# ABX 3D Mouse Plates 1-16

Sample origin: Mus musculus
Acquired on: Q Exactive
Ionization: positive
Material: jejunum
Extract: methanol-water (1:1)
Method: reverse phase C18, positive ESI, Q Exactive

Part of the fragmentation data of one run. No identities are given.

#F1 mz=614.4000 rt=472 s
1) {"mz": 335.1639, "int": 175}
2) {"mz": 334.1591, "int": 1000}
3) {"mz": 332.1431, "int": 160}
4) {"mz": 303.1041, "int": 31}
5) {"mz": 295.0984, "int": 41}
6) {"mz": 291.1039, "int": 42}
7) {"mz": 278.0961, "int": 122}
8) {"mz": 277.0865, "int": 146}
9) {"mz": 275.0728, "int": 134}
10) {"mz": 263.0721, "int": 32}
11) {"mz": 255.0686, "int": 42}
12) {"mz": 251.0734, "int": 35}
13) {"mz": 238.0651, "int": 38}
14) {"mz": 229.0680, "int": 32}
15) {"mz": 183.9813, "int": 39}
16) {"mz": 165.9713, "int": 65}
17) {"mz": 151.9768, "int": 82}
18) {"mz": 129.9712, "int": 30}
19) {"mz": 90.9477, "int": 75}
20) {"mz": 72.9376, "int": 37}
21) {"mz": 55.9349, "int": 87}

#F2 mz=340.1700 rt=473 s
1) {"mz": 340.1664, "int": 182}
2) {"mz": 337.1484, "int": 123}
3) {"mz": 241.0530, "int": 201}
4) {"mz": 231.0316, "int": 87}
5) {"mz": 228.0416, "int": 104}
6) {"mz": 227.0379, "int": 340}
7) {"mz": 217.0167, "int": 93}
8) {"mz": 213.0222, "int": 113}
9) {"mz": 205.0168, "int": 354}
10) {"mz": 203.0015, "int": 152}
11) {"mz": 201.0219, "int": 155}
12) {"mz": 192.9985, "int": 95}
13) {"mz": 192.0035, "int": 180}
14) {"mz": 191.0012, "int": 1000}
15) {"mz": 187.0063, "int": 265}
16) {"mz": 185.0278, "int": 142}
17) {"mz": 183.0479, "int": 131}
18) {"mz": 176.9856, "int": 522}
19) {"mz": 173.0269, "int": 113}
20) {"mz": 172.9904, "int": 225}
21) {"mz": 171.0113, "int": 229}
22) {"mz": 169.0322, "int": 130}
23) {"mz": 159.0112, "int": 159}
24) {"mz": 156.9956, "int": 113}
25) {"mz": 155.0163, "int": 108}
26) {"mz": 144.9957, "int": 126}
27) {"mz": 142.9800, "int": 123}
28) {"mz": 132.9957, "int": 201}

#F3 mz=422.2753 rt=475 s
1) {"mz": 184.0450, "int": 50}
2) {"mz": 183.0419, "int": 1000}
3) {"mz": 169.0260, "int": 47}
4) {"mz": 155.0105, "int": 856}
5) {"mz": 98.9843, "int": 431}

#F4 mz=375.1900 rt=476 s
1) {"mz": 335.1662, "int": 761}
2) {"mz": 334.1600, "int": 1000}
3) {"mz": 333.1489, "int": 109}
4) {"mz": 277.0886, "int": 97}
5) {"mz": 275.0739, "int": 78}
6) {"mz": 151.0951, "int": 54}
7) {"mz": 98.9422, "int": 61}
8) {"mz": 72.9375, "int": 62}
9) {"mz": 55.9350, "int": 65}

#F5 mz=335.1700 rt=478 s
1) {"mz": 335.1673, "int": 1000}
2) {"mz": 333.1496, "int": 346}
3) {"mz": 251.0777, "int": 59}
4) {"mz": 72.9375, "int": 75}
5) {"mz": 55.9349, "int": 130}

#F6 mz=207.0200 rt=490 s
1) {"mz": 184.0017, "int": 104}
2) {"mz": 165.9912, "int": 66}
3) {"mz": 156.9908, "int": 64}
4) {"mz": 133.9748, "int": 375}
5) {"mz": 116.9723, "int": 60}
6) {"mz": 115.9642, "int": 1000}

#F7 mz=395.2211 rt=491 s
1) {"mz": 372.2057, "int": 60}
2) {"mz": 367.1996, "int": 110}
3) {"mz": 349.1887, "int": 529}
4) {"mz": 331.1784, "int": 925}
5) {"mz": 313.1660, "int": 415}
6) {"mz": 213.0420, "int": 64}
7) {"mz": 209.0836, "int": 202}
8) {"mz": 203.0217, "int": 274}
9) {"mz": 201.0416, "int": 68}
10) {"mz": 199.0268, "int": 227}
11) {"mz": 195.0689, "int": 71}
12) {"mz": 191.0222, "int": 242}
13) {"mz": 189.0061, "int": 954}
14) {"mz": 187.0265, "int": 195}
15) {"mz": 185.0106, "int": 240}
16) {"mz": 181.0526, "int": 232}
17) {"mz": 177.0058, "int": 528}
18) {"mz": 174.9902, "int": 1000}
19) {"mz": 173.0109, "int": 754}
20) {"mz": 170.9953, "int": 165}
21) {"mz": 167.0359, "int": 96}
22) {"mz": 158.9953, "int": 386}
23) {"mz": 157.0159, "int": 146}
24) {"mz": 153.0210, "int": 58}
25) {"mz": 145.0159, "int": 254}
26) {"mz": 131.0004, "int": 162}
27) {"mz": 116.9842, "int": 220}
28) {"mz": 116.9721, "int": 488}

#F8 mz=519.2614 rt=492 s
1) {"mz": 519.2610, "int": 1000}
2) {"mz": 354.8441, "int": 44}
3) {"mz": 271.9346, "int": 43}
4) {"mz": 184.0737, "int": 250}
5) {"mz": 104.1071, "int": 247}
6) {"mz": 85.9435, "int": 41}

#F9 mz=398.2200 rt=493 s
1) {"mz": 352.1883, "int": 150}
2) {"mz": 351.1838, "int": 634}
3) {"mz": 335.1709, "int": 120}
4) {"mz": 334.1745, "int": 384}
5) {"mz": 333.8269, "int": 126}
6) {"mz": 333.1740, "int": 1000}
7) {"mz": 315.1610, "int": 492}
8) {"mz": 211.0800, "int": 125}
9) {"mz": 205.0173, "int": 300}
10) {"mz": 197.0632, "int": 140}
11) {"mz": 193.0169, "int": 108}
12) {"mz": 191.0011, "int": 990}
13) {"mz": 189.0220, "int": 164}
14) {"mz": 187.0067, "int": 271}
15) {"mz": 184.0737, "int": 163}
16) {"mz": 183.0483, "int": 162}
17) {"mz": 179.0011, "int": 572}
18) {"mz": 176.9851, "int": 943}
19) {"mz": 175.0062, "int": 665}
20) {"mz": 172.9902, "int": 139}
21) {"mz": 160.9904, "int": 344}
22) {"mz": 147.0115, "int": 304}
23) {"mz": 144.9958, "int": 131}
24) {"mz": 133.9750, "int": 274}
25) {"mz": 132.9959, "int": 133}
26) {"mz": 118.9797, "int": 293}
27) {"mz": 118.9678, "int": 496}
28) {"mz": 115.9640, "int": 806}

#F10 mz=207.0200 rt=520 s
1) {"mz": 184.0017, "int": 108}
2) {"mz": 165.9911, "int": 63}
3) {"mz": 156.9908, "int": 59}
4) {"mz": 133.9747, "int": 375}
5) {"mz": 116.9723, "int": 61}
6) {"mz": 115.9642, "int": 1000}

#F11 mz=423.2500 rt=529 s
1) {"mz": 377.2194, "int": 355}
2) {"mz": 359.2093, "int": 1000}
3) {"mz": 341.1998, "int": 323}
4) {"mz": 237.1152, "int": 54}
5) {"mz": 223.0989, "int": 55}
6) {"mz": 220.8705, "int": 51}
7) {"mz": 203.0215, "int": 233}
8) {"mz": 199.0265, "int": 91}
9) {"mz": 195.0667, "int": 112}
10) {"mz": 191.0216, "int": 112}
11) {"mz": 189.0057, "int": 708}
12) {"mz": 187.0269, "int": 111}
13) {"mz": 185.0115, "int": 206}
14) {"mz": 181.0523, "int": 96}
15) {"mz": 178.0077, "int": 49}
16) {"mz": 177.0056, "int": 345}
17) {"mz": 174.9900, "int": 466}
18) {"mz": 173.0103, "int": 544}
19) {"mz": 170.9953, "int": 90}
20) {"mz": 169.0260, "int": 72}
21) {"mz": 167.0366, "int": 77}
22) {"mz": 158.9953, "int": 290}
23) {"mz": 145.0157, "int": 98}
24) {"mz": 143.0003, "int": 80}
25) {"mz": 131.0004, "int": 108}
26) {"mz": 116.9845, "int": 109}
27) {"mz": 116.9716, "int": 207}
28) {"mz": 112.9994, "int": 74}

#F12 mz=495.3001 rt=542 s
1) {"mz": 495.2989, "int": 1000}
2) {"mz": 216.2354, "int": 66}
3) {"mz": 184.0740, "int": 444}
4) {"mz": 105.0213, "int": 68}
5) {"mz": 104.1073, "int": 328}
6) {"mz": 103.1166, "int": 57}
7) {"mz": 52.9025, "int": 46}
